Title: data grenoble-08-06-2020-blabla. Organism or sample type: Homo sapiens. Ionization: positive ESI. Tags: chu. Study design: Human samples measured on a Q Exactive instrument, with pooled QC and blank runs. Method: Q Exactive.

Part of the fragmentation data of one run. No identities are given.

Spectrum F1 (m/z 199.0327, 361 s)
- S, > 30 %: 106.9941 125.0047 158.0054 176.0163
- M, 5–30 %: 74.0983 78.9989 97.0097 148.0208
- W, ≤ 5 %: 128.9530 130.0099

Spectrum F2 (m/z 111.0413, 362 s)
- S, > 30 %: 88.0062 97.0116
- M, 5–30 %: 68.0513 83.0622 87.0060 99.0153 106.0169
- W, ≤ 5 %: 56.9665 79.0009 96.0114

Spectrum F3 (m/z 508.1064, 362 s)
- S, > 30 %: 72.0827 250.0664 508.1060
- M, 5–30 %: 246.9288 419.0204
- W, ≤ 5 %: 58.0669 222.0709 249.0583 376.9719 437.0315

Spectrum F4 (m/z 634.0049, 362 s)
- S, > 30 %: 72.0827 634.0043
- M, 5–30 %: 58.0669
- W, ≤ 5 %: 57.0352

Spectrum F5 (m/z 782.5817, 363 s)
- S, > 30 %: 86.0984 184.0763 782.5813
- M, 5–30 %: 60.0826 125.0020
- W, ≤ 5 %: 71.0749

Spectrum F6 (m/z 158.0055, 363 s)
- S, > 30 %: 97.0097 125.0047
- M, 5–30 %: 78.9989 106.9940 148.0208
- W, ≤ 5 %: 120.0257 130.0101

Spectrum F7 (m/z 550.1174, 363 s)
- S, > 30 %: 58.0669 100.1142 550.1172
- M, 5–30 %: 72.0827 86.0984 272.9450
- W, ≤ 5 %: 73.0906 246.9285

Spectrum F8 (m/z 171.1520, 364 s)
- S, > 30 %: 72.0462 89.0729 97.0097 120.0257 130.0101 148.0208 171.1519
- M, 5–30 %: 78.9989 83.0875 148.9794

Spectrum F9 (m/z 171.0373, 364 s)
- S, > 30 %: 72.0463 89.0729 97.0096 120.0257 130.0101 148.0208
- M, 5–30 %: 78.9990 83.0874 148.9795 171.0371

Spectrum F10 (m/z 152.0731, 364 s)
- S, > 30 %: 110.0622 152.0730
- M, 5–30 %: 88.0062 97.0116 111.0223
- W, ≤ 5 %: 111.0463 115.9663

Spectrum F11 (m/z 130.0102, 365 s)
- S, > 30 %: 84.0827 97.0097 120.0257
- M, 5–30 %: 78.9989 84.0464

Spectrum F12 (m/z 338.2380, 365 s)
- S, > 30 %: 85.0304 338.2375
- M, 5–30 %: 60.0826 79.0561 81.0718 93.0719 107.0876 135.1190
- W, ≤ 5 %: 91.0562 144.1042

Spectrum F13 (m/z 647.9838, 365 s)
- S, > 30 %: 72.0827 372.8274 647.9838
- M, 5–30 %: 58.0669
- W, ≤ 5 %: 187.0784 217.9256

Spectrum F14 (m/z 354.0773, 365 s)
- S, > 30 %: 110.0621 126.0571 138.0571 354.0772
- M, 5–30 %: 156.0680 170.0297 185.0550
- W, ≤ 5 %: 53.0403 80.0514 321.0964

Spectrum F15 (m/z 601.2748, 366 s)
- S, > 30 %: 299.1436 601.2751
- M, 5–30 %: 225.1062 243.1165 271.1485 285.1279 301.1591 303.1384
- W, ≤ 5 %: 212.1334 284.1197

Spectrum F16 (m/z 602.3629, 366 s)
- S, > 30 %: 299.1438 300.1470 355.2687 373.2799 409.3013
- M, 5–30 %: 159.1194 285.1261 337.2590 567.3261 585.3364

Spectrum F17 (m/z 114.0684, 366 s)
- S, > 30 %: 114.0683
- M, 5–30 %: 68.0514 86.0732
- W, ≤ 5 %: 70.0668 72.0462 72.9390 86.0621 90.9496 91.0031 104.0839

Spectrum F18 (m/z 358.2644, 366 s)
- S, > 30 %: 81.0718 95.0876 358.2642
- M, 5–30 %: 60.0826 67.0560 85.0304 137.1348 155.1455
- W, ≤ 5 %: 69.0717 144.1044

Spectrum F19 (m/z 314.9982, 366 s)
- S, > 30 %: 85.0304
- M, 5–30 %: 60.0826 86.0337
- W, ≤ 5 %: 255.1628 305.9929

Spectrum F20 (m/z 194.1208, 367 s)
- S, > 30 %: 135.0463 194.1207
- M, 5–30 %: 58.0669 107.0512 138.0683 141.9727 170.9757
- W, ≤ 5 %: 82.9351 148.0777 149.0621

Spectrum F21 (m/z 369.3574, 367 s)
- S, > 30 %: 369.3572
- M, 5–30 %: 67.0561 81.0718 95.0876 105.0721 109.1035 133.1030 135.1191 147.1191 161.1349

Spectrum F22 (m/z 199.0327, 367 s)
- S, > 30 %: 106.9940 125.0047 158.0054 176.0163
- M, 5–30 %: 74.0983 78.9989 97.0097 148.0208
- W, ≤ 5 %: 100.0778 130.0099

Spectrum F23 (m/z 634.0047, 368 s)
- S, > 30 %: 72.0827 634.0043
- M, 5–30 %: 58.0669 372.8272
- W, ≤ 5 %: 57.0353

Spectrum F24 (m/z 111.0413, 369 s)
- S, > 30 %: 88.0062 97.0116
- M, 5–30 %: 68.0513 83.0624 87.0060 99.0150 106.0172
- W, ≤ 5 %: 79.0011 96.0112 100.0135

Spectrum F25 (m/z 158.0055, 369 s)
- S, > 30 %: 97.0097 125.0047
- M, 5–30 %: 78.9990 106.9941 148.0209
- W, ≤ 5 %: 120.0257 130.0101

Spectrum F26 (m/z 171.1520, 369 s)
- S, > 30 %: 72.0463 89.0730 97.0097 120.0257 130.0102 148.0209 171.1519
- M, 5–30 %: 78.9989 83.0874 148.9794

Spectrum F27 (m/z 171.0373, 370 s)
- S, > 30 %: 72.0463 89.0730 97.0097 120.0258 130.0102 148.0209
- M, 5–30 %: 78.9990 83.0874 148.9795 171.0372

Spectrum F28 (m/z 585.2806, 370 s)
- S, > 30 %: 585.2799
- M, 5–30 %: 225.1057 227.1217 267.1169 285.1278 287.1438 299.1439
- W, ≤ 5 %: 239.1219 241.1373 282.1165

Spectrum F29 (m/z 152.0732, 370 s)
- S, > 30 %: 110.0622 152.0731
- M, 5–30 %: 88.0063 97.0116 111.0224
- W, ≤ 5 %: 111.0463 115.9663 134.0621

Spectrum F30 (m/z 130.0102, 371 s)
- S, > 30 %: 84.0828 97.0097 120.0258
- M, 5–30 %: 78.9990 84.0464

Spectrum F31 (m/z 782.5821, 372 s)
- S, > 30 %: 86.0984 184.0764 782.5812
- M, 5–30 %: 60.0826 71.0748 125.0020
- W, ≤ 5 %: 98.9864

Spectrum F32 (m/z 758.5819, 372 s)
- S, > 30 %: 86.0984 184.0763 758.5811
- M, 5–30 %: 60.0826 125.0020
- W, ≤ 5 %: 71.0747

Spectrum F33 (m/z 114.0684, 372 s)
- S, > 30 %: 114.0683
- M, 5–30 %: 68.0513 86.0733
- W, ≤ 5 %: 55.0558 70.0669 72.0462 72.9390 90.9498 91.0029 104.0839

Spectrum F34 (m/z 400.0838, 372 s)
- S, > 30 %: 92.0515 400.0836
- M, 5–30 %: 65.0404 122.0622 138.0573 140.0728 152.0731 168.0682 185.0549 336.1205

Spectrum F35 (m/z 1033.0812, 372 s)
- S, > 30 %: 92.0515 400.0836
- M, 5–30 %: 122.0623 138.0572 152.0731 168.0683 170.0839 185.0551 336.1206 634.0059

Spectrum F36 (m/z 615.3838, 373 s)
- S, > 30 %: 385.3160 403.3266 421.3377 439.3487 561.3515 579.3619 597.3735
- M, 5–30 %: 95.0876 129.0933 145.1036

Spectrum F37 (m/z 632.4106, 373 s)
- S, > 30 %: 145.1035 385.3157 403.3275 421.3373 439.3492 579.3625 597.3725 615.3840
- M, 5–30 %: 95.0877 107.0878

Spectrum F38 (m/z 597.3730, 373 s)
- S, > 30 %: 385.3162 561.3514 579.3619 597.3731
- M, 5–30 %: 81.0719 95.0877 107.0876 145.1036 367.3059 403.3264

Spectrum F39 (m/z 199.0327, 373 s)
- S, > 30 %: 106.9941 125.0048 158.0054 176.0163
- M, 5–30 %: 74.0983 78.9990 97.0097 148.0207
- W, ≤ 5 %: 128.9529 130.0101

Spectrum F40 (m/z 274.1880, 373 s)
- S, > 30 %: 81.0718 95.0876 137.1348 161.1350 179.1461 257.1610
- M, 5–30 %: 55.0560 67.0561 119.0878 135.1190

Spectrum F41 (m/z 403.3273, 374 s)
- S, > 30 %: 385.3155 403.3263
- M, 5–30 %: 81.0718 92.0517 95.0875 121.1034 129.0932 145.1036 159.1199 367.3051

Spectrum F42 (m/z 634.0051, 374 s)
- S, > 30 %: 72.0827 634.0046
- M, 5–30 %: 58.0669 221.0637 249.0586 372.8281 375.9665
- W, ≤ 5 %: 131.0513 217.9253 562.9320

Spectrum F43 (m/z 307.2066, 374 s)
- S, > 30 %: 122.0986 182.1205 307.2063
- M, 5–30 %: 55.0560 83.0875 126.0937 164.1097 247.1843
- W, ≤ 5 %: 289.1961

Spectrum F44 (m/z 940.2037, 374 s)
- S, > 30 %: 72.0827 634.0046
- M, 5–30 %: 58.0669 249.0587 372.8274 375.9640 544.9182
- W, ≤ 5 %: 221.0637

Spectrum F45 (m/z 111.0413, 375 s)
- S, > 30 %: 88.0062 97.0116
- M, 5–30 %: 68.0515 83.0623 87.0061 99.0150 106.0169
- W, ≤ 5 %: 79.0009 82.0544 100.0133

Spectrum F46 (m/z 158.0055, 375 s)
- S, > 30 %: 97.0097 125.0048
- M, 5–30 %: 78.9990 106.9941 148.0209
- W, ≤ 5 %: 120.0257 130.0101

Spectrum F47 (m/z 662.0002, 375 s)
- S, > 30 %: 58.0669 661.9999
- M, 5–30 %: 72.0827 86.0985 100.1141
- W, ≤ 5 %: 73.0906 398.8432

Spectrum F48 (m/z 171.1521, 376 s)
- S, > 30 %: 72.0463 89.0730 97.0097 120.0258 130.0102 148.0209 171.1519
- M, 5–30 %: 78.9989 130.0674 148.9795

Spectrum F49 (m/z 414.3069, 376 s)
- S, > 30 %: 414.3067
- M, 5–30 %: 76.0412 81.0719 93.0720 105.0720 107.0880 119.0876 121.1034 133.1035 339.2736

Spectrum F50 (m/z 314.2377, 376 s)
- S, > 30 %: 85.0304 314.2374
- M, 5–30 %: 60.0826
- W, ≤ 5 %: 255.1620

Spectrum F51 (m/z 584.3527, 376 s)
- S, > 30 %: 355.2687 373.2794
- M, 5–30 %: 81.0719 95.0877 105.0719 119.0877 135.1190 147.1194 159.1195 212.0799

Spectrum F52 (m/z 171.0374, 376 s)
- S, > 30 %: 72.0463 89.0730 97.0097 120.0258 130.0102 148.0209
- M, 5–30 %: 55.0559 78.9990 83.0874 148.9792

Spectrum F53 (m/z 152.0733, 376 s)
- S, > 30 %: 110.0622 152.0731
- M, 5–30 %: 88.0062 97.0116 111.0224
- W, ≤ 5 %: 111.0462 115.9661 133.9771 134.0620

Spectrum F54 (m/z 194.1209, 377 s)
- S, > 30 %: 135.0463 194.1207
- M, 5–30 %: 58.0669 107.0513
- W, ≤ 5 %: 82.9351 109.9608 138.0682 141.9726 149.0624 170.9754

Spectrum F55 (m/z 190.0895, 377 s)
- S, > 30 %: 130.0674
- M, 5–30 %: 55.0196 172.0784 190.0892

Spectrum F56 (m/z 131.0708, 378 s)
- S, > 30 %: 131.0708
- M, 5–30 %: 85.0087 86.0984 88.0061 93.0389 97.0110 125.9631
- W, ≤ 5 %: 71.9312 85.0861 107.9532

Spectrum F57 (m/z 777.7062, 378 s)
- S, > 30 %: 777.7059
- M, 5–30 %: 169.0676 197.0630 223.0662 259.9610 322.9611 323.9692 350.9819 604.7935 731.6994

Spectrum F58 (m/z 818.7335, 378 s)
- S, > 30 %: 777.7054
- M, 5–30 %: 70.0671 120.0830 197.0630 223.0665 322.9611 323.9691 350.9823 604.7919 731.7000

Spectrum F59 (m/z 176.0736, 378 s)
- S, > 30 %: 130.0673
- M, 5–30 %: 97.0096 106.9940 125.0047 148.0207 158.0054 166.0318 176.0734

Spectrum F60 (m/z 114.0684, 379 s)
- S, > 30 %: 114.0683
- M, 5–30 %: 68.0513 86.0733
- W, ≤ 5 %: 58.0668 70.0670 72.9389 86.0619 90.9498 91.0031 104.0839

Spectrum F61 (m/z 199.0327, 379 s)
- S, > 30 %: 106.9940 125.0047 158.0054 176.0163
- M, 5–30 %: 74.0983 78.9989 97.0097 148.0208
- W, ≤ 5 %: 100.0778 128.9529

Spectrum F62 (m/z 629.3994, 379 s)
- S, > 30 %: 253.1989 381.3213 399.3314 453.3645 611.3886 629.3997
- M, 5–30 %: 81.0719 95.0876 417.3428 435.3525

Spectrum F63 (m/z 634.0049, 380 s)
- S, > 30 %: 72.0827 634.0043
- M, 5–30 %: 58.0670 221.0638 249.0585 372.8276 375.9649
- W, ≤ 5 %: 175.0414 544.9191 562.9315

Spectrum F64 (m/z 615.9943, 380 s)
- S, > 30 %: 72.0827 273.0953 400.0016 615.9932
- M, 5–30 %: 58.0669 245.1001 272.0877 526.9089
- W, ≤ 5 %: 255.0851 343.1614

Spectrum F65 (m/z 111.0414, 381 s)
- S, > 30 %: 88.0062 97.0116
- M, 5–30 %: 68.0513 83.0624 87.0061 99.0154 106.0172
- W, ≤ 5 %: 55.0559 79.0009 82.0546

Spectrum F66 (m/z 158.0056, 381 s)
- S, > 30 %: 97.0097 125.0048
- M, 5–30 %: 78.9989 106.9941 148.0209
- W, ≤ 5 %: 120.0259 130.0101

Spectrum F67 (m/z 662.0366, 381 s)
- S, > 30 %: 58.0669 662.0364
- M, 5–30 %: 72.0827 86.0985 100.1142
- W, ≤ 5 %: 57.0352 73.0906

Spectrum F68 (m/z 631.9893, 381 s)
- S, > 30 %: 72.0827 372.8275 631.9888
- M, 5–30 %: 58.0669
- W, ≤ 5 %: 171.0832 217.9257 398.8433 560.9142

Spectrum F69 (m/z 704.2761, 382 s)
- S, > 30 %: 86.0984 184.0764 704.2755
- M, 5–30 %: 60.0826 62.0618 98.9863 125.0020 162.0786
- W, ≤ 5 %: 86.0622 185.0798

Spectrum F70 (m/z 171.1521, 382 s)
- S, > 30 %: 72.0463 89.0730 97.0097 120.0258 130.0102 148.0209 171.1520
- M, 5–30 %: 78.9990 83.0875 148.9794

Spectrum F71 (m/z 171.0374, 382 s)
- S, > 30 %: 72.0463 89.0730 97.0097 120.0258 130.0101 148.0209
- M, 5–30 %: 78.9990 83.0875 148.9795 171.0374

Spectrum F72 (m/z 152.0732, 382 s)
- S, > 30 %: 110.0622 152.0732
- M, 5–30 %: 88.0063 97.0116 111.0224
- W, ≤ 5 %: 111.0462 115.9664 134.0624

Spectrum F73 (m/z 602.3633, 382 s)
- S, > 30 %: 355.2687 373.2795
- M, 5–30 %: 145.1038 159.1196 213.1674 391.2904 549.3152 567.3253 585.3365 602.3636

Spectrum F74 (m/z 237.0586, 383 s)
- S, > 30 %: 181.0677 209.0632 237.0585
- M, 5–30 %: 153.0726 195.1046
- W, ≤ 5 %: 135.0829 152.0640 185.0625 213.9264

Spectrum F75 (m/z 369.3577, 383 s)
- S, > 30 %: 369.3573
- M, 5–30 %: 67.0560 81.0718 93.0718 95.0877 109.1034 135.1193 147.1194 161.1352 321.0916

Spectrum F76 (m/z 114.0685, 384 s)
- S, > 30 %: 114.0683
- M, 5–30 %: 68.0514 86.0732
- W, ≤ 5 %: 72.9391 83.0875 86.0619 90.9498 91.0032 96.9469 104.0841

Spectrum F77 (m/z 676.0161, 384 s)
- S, > 30 %: 58.0669 676.0155
- M, 5–30 %: 72.0827 73.0905 86.0984 100.1141
- W, ≤ 5 %: 372.8269 398.8441

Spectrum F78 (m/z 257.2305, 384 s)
- S, > 30 %: 133.0307 165.0726 185.0791 213.0743 229.0696 239.0540 257.2303
- M, 5–30 %: 123.0263 147.1192 183.0634

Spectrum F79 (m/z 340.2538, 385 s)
- S, > 30 %: 85.0304 340.2533
- M, 5–30 %: 60.0825 67.0561 81.0718 95.0876 161.1352
- W, ≤ 5 %: 57.0351 119.0876 299.0743

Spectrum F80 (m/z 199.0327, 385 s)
- S, > 30 %: 106.9941 125.0048 158.0055 176.0163
- M, 5–30 %: 74.0983 78.9990 97.0097 148.0209
- W, ≤ 5 %: 100.0778 130.0102

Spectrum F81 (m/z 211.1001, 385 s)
- S, > 30 %: 151.0779 165.0938 193.0892
- M, 5–30 %: 105.0720 135.0827 211.1000
- W, ≤ 5 %: 150.0700

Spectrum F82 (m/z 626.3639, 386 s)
- S, > 30 %: 76.0413 339.2735 414.3067 432.3172 450.3283 608.3522 626.3644
- M, 5–30 %: 215.1829 321.2627 590.3414

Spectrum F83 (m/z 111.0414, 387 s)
- S, > 30 %: 87.0060 88.0062 97.0116
- M, 5–30 %: 68.0513 79.0007 83.0625 99.0153
- W, ≤ 5 %: 96.0115 100.0137 106.0171

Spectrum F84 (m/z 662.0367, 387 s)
- S, > 30 %: 58.0669 662.0361
- M, 5–30 %: 72.0827 86.0984 100.1141
- W, ≤ 5 %: 73.0903 372.8293

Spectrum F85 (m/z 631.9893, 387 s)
- S, > 30 %: 72.0826 372.8273 631.9883
- M, 5–30 %: 58.0669 85.0304 316.2525
- W, ≤ 5 %: 217.9255 560.9109

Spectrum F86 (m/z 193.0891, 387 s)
- S, > 30 %: 151.0778 165.0937 193.0890
- M, 5–30 %: 79.0563 91.0562 105.0720 107.9619 135.0828 147.1190 150.0697

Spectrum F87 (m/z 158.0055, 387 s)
- S, > 30 %: 97.0096 125.0047
- M, 5–30 %: 78.9989 106.9940 148.0208
- W, ≤ 5 %: 120.0257 130.0101

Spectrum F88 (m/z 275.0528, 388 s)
- S, > 30 %: 144.0468
- M, 5–30 %: 86.0079 132.0136 275.0528

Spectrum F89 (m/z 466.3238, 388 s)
- S, > 30 %: 76.0412 337.2576 412.2908 430.3018 448.3126 466.3235
- M, 5–30 %: 209.1358 213.1671 227.1468 319.2468

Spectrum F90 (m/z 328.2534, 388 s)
- S, > 30 %: 85.0304 328.2533
- M, 5–30 %: 60.0826 69.0718 83.0875 269.1784
- W, ≤ 5 %: 99.0460 307.0002

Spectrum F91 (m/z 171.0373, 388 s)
- S, > 30 %: 72.0463 89.0730 97.0097 120.0258 130.0101 148.0209
- M, 5–30 %: 78.9990 83.0875 148.9795 171.0371

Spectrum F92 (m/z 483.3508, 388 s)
- S, > 30 %: 466.3235
- M, 5–30 %: 76.0412 209.1362 213.1668 227.1468 319.2472 337.2577 412.2907 430.3015 448.3118

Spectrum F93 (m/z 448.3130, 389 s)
- S, > 30 %: 412.2909 430.3018 448.3127
- M, 5–30 %: 76.0404 199.1514 209.1359 213.1673 227.1467 319.2471 337.2580

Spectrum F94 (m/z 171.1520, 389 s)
- S, > 30 %: 72.0463 89.0729 97.0097 120.0258 130.0101 148.0209 171.1519
- M, 5–30 %: 78.9990 83.0875 148.9794

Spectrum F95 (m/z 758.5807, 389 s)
- S, > 30 %: 86.0985 184.0764 758.5816
- M, 5–30 %: 60.0826 125.0021
- W, ≤ 5 %: 71.0748

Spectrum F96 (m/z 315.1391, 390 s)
- S, > 30 %: 227.1215 255.1166 269.1327 287.1434 297.1280 315.1387
- M, 5–30 %: 199.1262 212.0976 240.0931 253.1373

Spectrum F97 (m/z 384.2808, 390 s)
- S, > 30 %: 85.0304 384.2805
- M, 5–30 %: 60.0826 79.0563 81.0719 93.0720
- W, ≤ 5 %: 67.0560 95.0877 107.0879 163.1505

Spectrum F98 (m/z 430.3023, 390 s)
- S, > 30 %: 412.2910 430.3019
- M, 5–30 %: 76.0412 105.0720 107.0877 157.1035 199.1518 209.1362 319.2465 337.2580

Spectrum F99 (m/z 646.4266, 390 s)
- S, > 30 %: 381.3210 399.3319 453.3644 611.3888 629.3994 646.4264
- M, 5–30 %: 109.1033 145.1035 159.1195 417.3426

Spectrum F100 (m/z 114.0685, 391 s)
- S, > 30 %: 114.0683
- M, 5–30 %: 68.0513 86.0732 91.0031
- W, ≤ 5 %: 72.0463 72.9390 86.0620 90.9497 96.0827 104.0841

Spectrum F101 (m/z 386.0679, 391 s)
- S, > 30 %: 126.0572 138.0573 386.0675
- M, 5–30 %: 110.0623 121.0545 154.0523 156.0680 185.0549 307.0809 322.1042

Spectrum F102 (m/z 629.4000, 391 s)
- S, > 30 %: 109.1033 381.3210 399.3318 417.3429 453.3642 575.3666
- M, 5–30 %: 81.0718 145.1035 593.3782 611.3887

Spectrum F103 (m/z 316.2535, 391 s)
- S, > 30 %: 85.0304 316.2532
- M, 5–30 %: 60.0826 257.1787

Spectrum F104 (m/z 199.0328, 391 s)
- S, > 30 %: 106.9941 125.0048 158.0054 176.0163
- M, 5–30 %: 74.0984 78.9989 97.0097 148.0210
- W, ≤ 5 %: 100.0780 130.0101

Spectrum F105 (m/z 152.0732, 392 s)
- S, > 30 %: 110.0622 152.0730
- M, 5–30 %: 88.0062 97.0116 111.0224
- W, ≤ 5 %: 100.0163 111.0460 115.9662 133.9768 134.0623

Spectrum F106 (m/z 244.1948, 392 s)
- S, > 30 %: 226.1837
- M, 5–30 %: 55.0559 69.0717 81.0718 83.0875 95.0876 97.1032 107.0876 163.1507 180.1776

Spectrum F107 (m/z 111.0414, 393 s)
- S, > 30 %: 87.0061 88.0062 97.0116
- M, 5–30 %: 68.0514 83.0623 99.0154 100.0129 106.0171
- W, ≤ 5 %: 79.0009 96.0113

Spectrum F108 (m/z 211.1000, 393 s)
- S, > 30 %: 151.0778 165.0937 193.0891
- M, 5–30 %: 105.0720 146.9640 147.1191 211.0987
- W, ≤ 5 %: 128.9529 135.0825 193.1260

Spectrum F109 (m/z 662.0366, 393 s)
- S, > 30 %: 58.0669 662.0357
- M, 5–30 %: 72.0826 86.0984 100.1141
- W, ≤ 5 %: 73.0904

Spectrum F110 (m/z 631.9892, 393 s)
- S, > 30 %: 72.0827 372.8273 631.9885
- M, 5–30 %: 58.0669
- W, ≤ 5 %: 217.9250 260.9081 398.8443 560.9152

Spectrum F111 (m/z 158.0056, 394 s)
- S, > 30 %: 97.0097 125.0047
- M, 5–30 %: 78.9989 106.9940 148.0209
- W, ≤ 5 %: 120.0257 130.0101

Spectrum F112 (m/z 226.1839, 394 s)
- S, > 30 %: 180.1775 226.1835
- M, 5–30 %: 55.0560 81.0718 83.0875 95.0875 97.1031 107.0875 161.9723 163.1509

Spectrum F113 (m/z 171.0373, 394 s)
- S, > 30 %: 72.0463 89.0730 97.0097 120.0257 130.0101 148.0209
- M, 5–30 %: 78.9989 83.0875 148.9794 171.0373

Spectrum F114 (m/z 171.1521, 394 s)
- S, > 30 %: 72.0463 89.0729 97.0097 120.0257 130.0101 148.0208 171.1519
- M, 5–30 %: 78.9989 83.0875 148.9794

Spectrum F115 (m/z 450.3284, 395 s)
- S, > 30 %: 414.3067 432.3181
- M, 5–30 %: 76.0412 95.0875 107.0876 119.0876 147.1192 321.2629 339.2745 450.3296

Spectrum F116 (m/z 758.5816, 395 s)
- S, > 30 %: 86.0984 184.0763 758.5806
- M, 5–30 %: 60.0825 125.0020
- W, ≤ 5 %: 71.0749

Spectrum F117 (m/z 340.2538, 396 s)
- S, > 30 %: 85.0304 340.2534
- M, 5–30 %: 60.0826 81.0718 95.0876

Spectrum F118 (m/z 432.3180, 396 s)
- S, > 30 %: 414.3068 432.3176
- M, 5–30 %: 76.0413 81.0719 107.0876 121.1034 133.1034 158.0836 201.1671 339.2732
